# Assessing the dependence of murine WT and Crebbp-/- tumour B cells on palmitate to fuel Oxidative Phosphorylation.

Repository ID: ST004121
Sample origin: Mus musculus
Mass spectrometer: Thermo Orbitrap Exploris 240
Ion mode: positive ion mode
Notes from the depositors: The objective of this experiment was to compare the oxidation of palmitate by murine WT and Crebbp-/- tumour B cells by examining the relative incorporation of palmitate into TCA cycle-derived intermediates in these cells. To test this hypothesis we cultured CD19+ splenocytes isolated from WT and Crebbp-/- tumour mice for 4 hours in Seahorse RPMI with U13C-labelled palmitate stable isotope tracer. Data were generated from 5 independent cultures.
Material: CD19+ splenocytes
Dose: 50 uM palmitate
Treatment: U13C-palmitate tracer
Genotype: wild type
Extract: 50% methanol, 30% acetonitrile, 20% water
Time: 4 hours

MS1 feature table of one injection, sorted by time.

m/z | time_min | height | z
223.116 | 1.74 | 5.6e4 | -
128.082 | 1.76 | 1.6e5 | -
212.114 | 1.76 | 1.2e5 | -
582.273 | 1.76 | 9.1e4 | -
110.060 | 1.76 | 8.1e4 | -
84.081 | 1.76 | 7.9e4 | -
371.359 | 1.76 | 7.6e4 | -
350.612 | 1.76 | 6.5e4 | -
366.211 | 1.76 | 5.8e4 | -
290.035 | 1.76 | 5.6e4 | -
339.621 | 1.77 | 6.8e5 | -
212.105 | 1.77 | 2.5e5 | -
405.173 | 1.77 | 2.3e5 | -
212.138 | 1.77 | 1.7e5 | -
96.045 | 1.77 | 1.5e5 | -
275.091 | 1.77 | 1.2e5 | -
274.057 | 1.77 | 8.7e4 | -
446.664 | 1.77 | 6.7e4 | -
142.098 | 1.77 | 5.4e4 | -
782.593 | 1.77 | 4.5e4 | -
461.139 | 1.79 | 4.0e5 | -
445.667 | 1.79 | 2.7e5 | -
551.211 | 1.79 | 2.5e5 | 2
656.754 | 1.79 | 2.4e5 | -
427.154 | 1.79 | 1.9e5 | -
212.054 | 1.79 | 1.4e5 | -
123.040 | 1.79 | 1.2e5 | -
340.619 | 1.79 | 1.2e5 | -
252.049 | 1.79 | 1.1e5 | -
339.170 | 1.79 | 1.0e5 | -
156.081 | 1.79 | 8.8e4 | -
463.136 | 1.79 | 7.4e4 | -
184.097 | 1.79 | 6.1e4 | -
672.227 | 1.79 | 6.1e4 | -
758.592 | 1.79 | 4.7e4 | -
102.055 | 1.80 | 2.7e5 | -
113.090 | 1.80 | 2.6e5 | -
813.659 | 1.80 | 1.3e5 | -
166.975 | 1.80 | 9.8e4 | -
638.243 | 1.80 | 8.3e4 | -
316.162 | 1.82 | 1.9e5 | -
340.123 | 1.82 | 1.9e5 | -
212.110 | 1.82 | 1.5e5 | -
467.147 | 1.82 | 1.1e5 | -
212.034 | 1.82 | 1.1e5 | -
162.076 | 1.82 | 1.0e5 | -
113.084 | 1.82 | 7.9e4 | -
771.609 | 1.82 | 7.3e4 | -
225.185 | 1.82 | 7.0e4 | -
587.249 | 1.82 | 4.6e4 | -
396.216 | 1.84 | 1.1e5 | -
252.049 | 1.84 | 8.9e4 | -
136.062 | 1.84 | 6.8e4 | -
188.128 | 1.84 | 4.6e4 | -
456.156 | 1.85 | 1.3e5 | -
256.059 | 1.85 | 1.2e5 | -
328.624 | 1.85 | 9.2e4 | -
271.227 | 1.85 | 5.7e4 | -
94.065 | 1.85 | 5.7e4 | -
172.152 | 1.85 | 4.9e4 | -
212.103 | 1.87 | 7.5e5 | -
239.106 | 1.87 | 3.7e5 | 1
218.139 | 1.87 | 1.3e5 | -
291.069 | 1.87 | 8.4e4 | -
219.142 | 1.87 | 6.6e4 | -
720.555 | 1.87 | 5.8e4 | -
262.144 | 1.87 | 4.8e4 | -
388.342 | 1.88 | 9.3e4 | -
183.102 | 1.88 | 6.9e4 | -
472.176 | 1.88 | 5.6e4 | -
805.555 | 1.88 | 5.5e4 | -
136.076 | 1.88 | 4.6e4 | -
126.055 | 1.90 | 5.3e4 | -
371.316 | 1.91 | 2.4e5 | 1
400.342 | 1.91 | 2.0e5 | -
518.322 | 1.91 | 1.7e5 | -
510.355 | 1.91 | 1.1e5 | -
372.311 | 1.91 | 1.1e5 | -
381.298 | 1.91 | 8.3e4 | -
392.288 | 1.91 | 6.6e4 | -
261.088 | 1.91 | 6.0e4 | -
380.174 | 1.91 | 5.7e4 | -
838.559 | 1.91 | 5.4e4 | -
621.311 | 1.91 | 4.7e4 | -
326.378 | 1.93 | 5.5e5 | -
181.026 | 1.93 | 3.7e5 | -
812.653 | 1.93 | 2.4e5 | -
522.356 | 1.93 | 1.3e5 | -
198.052 | 1.93 | 1.2e5 | -
166.086 | 1.93 | 4.8e4 | -
237.076 | 1.94 | 6.1e4 | -
123.055 | 1.96 | 5.4e5 | -
812.544 | 1.96 | 1.3e5 | 1
212.107 | 1.97 | 7.7e4 | -
327.382 | 2.00 | 1.6e5 | -
450.194 | 2.00 | 1.0e5 | -
837.547 | 2.00 | 8.3e4 | -
124.059 | 2.00 | 5.8e4 | -
298.097 | 2.00 | 5.1e4 | -
814.559 | 2.02 | 6.4e4 | -
616.288 | 2.02 | 6.1e4 | -
98.071 | 2.05 | 1.2e5 | -
340.619 | 2.05 | 4.9e4 | -
285.243 | 2.07 | 5.7e4 | -
179.126 | 2.07 | 4.8e4 | -
788.544 | 2.08 | 1.4e5 | -
840.575 | 2.08 | 4.5e4 | -
332.331 | 2.11 | 5.8e4 | -
627.116 | 2.16 | 5.2e4 | -
329.005 | 2.17 | 8.1e4 | -
405.200 | 2.21 | 2.9e5 | 1
434.039 | 2.22 | 5.1e4 | -
789.547 | 2.25 | 5.9e4 | -
255.232 | 2.28 | 6.7e4 | -
421.174 | 2.28 | 4.7e4 | -
182.085 | 2.31 | 1.1e5 | -
276.196 | 2.36 | 2.6e5 | 1
299.258 | 2.37 | 5.2e4 | -
226.159 | 2.39 | 9.8e4 | -
283.227 | 2.39 | 9.0e4 | -
267.174 | 2.39 | 6.0e4 | -
315.123 | 2.41 | 1.4e5 | -
255.196 | 2.41 | 1.1e5 | -
360.181 | 2.41 | 1.1e5 | -
297.242 | 2.41 | 1.0e5 | -
251.091 | 2.41 | 6.4e4 | -
103.087 | 2.42 | 9.4e5 | -
74.060 | 2.42 | 7.1e5 | -
101.071 | 2.42 | 5.5e5 | -
99.055 | 2.42 | 1.9e5 | -
97.076 | 2.42 | 1.3e5 | -
832.242 | 2.42 | 4.6e4 | -
151.123 | 2.44 | 1.3e5 | -
258.153 | 2.44 | 8.7e4 | -
229.199 | 2.44 | 7.2e4 | -
225.149 | 2.44 | 7.0e4 | -
239.164 | 2.44 | 5.5e4 | -
394.046 | 2.44 | 4.9e4 | -
384.221 | 2.45 | 2.3e5 | -
343.154 | 2.45 | 1.6e5 | 1
257.165 | 2.45 | 1.2e5 | -
104.107 | 2.45 | 1.0e5 | -
478.171 | 2.45 | 5.9e4 | -
760.221 | 2.45 | 5.4e4 | -
242.158 | 2.45 | 5.0e4 | -
251.201 | 2.45 | 4.9e4 | -
285.206 | 2.45 | 4.8e4 | -
183.138 | 2.45 | 4.7e4 | -
137.107 | 2.47 | 4.9e5 | 1
289.139 | 2.47 | 8.3e4 | -
269.248 | 2.47 | 7.6e4 | -
211.133 | 2.47 | 7.0e4 | -
239.201 | 2.47 | 6.6e4 | -
282.279 | 2.47 | 6.5e4 | -
179.162 | 2.47 | 6.4e4 | -
114.066 | 2.47 | 5.5e4 | -
402.250 | 2.47 | 5.2e4 | -
394.353 | 2.48 | 1.6e5 | 1
250.209 | 2.48 | 6.4e4 | -
342.218 | 2.48 | 5.3e4 | -
300.290 | 2.50 | 2.9e5 | 1
288.144 | 2.50 | 2.0e5 | -
538.162 | 2.50 | 1.8e5 | -
380.337 | 2.50 | 7.3e4 | -
198.053 | 2.50 | 5.9e4 | -
414.260 | 2.50 | 4.8e4 | -
611.185 | 2.51 | 1.8e5 | -
241.180 | 2.51 | 1.2e5 | -
731.607 | 2.51 | 9.4e4 | 1
408.369 | 2.51 | 7.4e4 | -
316.069 | 2.51 | 7.1e4 | -
496.421 | 2.51 | 6.3e4 | -
706.595 | 2.51 | 5.4e4 | -
283.190 | 2.51 | 4.7e4 | -
789.621 | 2.51 | 4.5e4 | -
297.279 | 2.51 | 4.5e4 | -
249.206 | 2.53 | 4.7e5 | -
438.379 | 2.53 | 1.4e5 | -
272.222 | 2.53 | 7.1e4 | -
759.223 | 2.53 | 7.0e4 | -
133.079 | 2.53 | 6.6e4 | -
256.176 | 2.53 | 6.3e4 | -
300.253 | 2.53 | 6.0e4 | -
280.170 | 2.53 | 5.9e4 | -
358.163 | 2.53 | 5.2e4 | -
295.227 | 2.53 | 5.2e4 | -
298.274 | 2.53 | 5.0e4 | -
271.118 | 2.53 | 4.7e4 | -
311.165 | 2.53 | 4.7e4 | -
123.092 | 2.54 | 5.9e5 | -
195.123 | 2.54 | 3.5e5 | -
172.072 | 2.54 | 2.1e5 | -
86.097 | 2.54 | 1.4e5 | -
212.143 | 2.54 | 1.2e5 | -
331.202 | 2.54 | 1.2e5 | -
421.233 | 2.54 | 1.1e5 | -
336.311 | 2.54 | 6.9e4 | -
319.154 | 2.54 | 5.7e4 | -
437.228 | 2.54 | 5.6e4 | -
339.170 | 2.54 | 4.8e4 | -
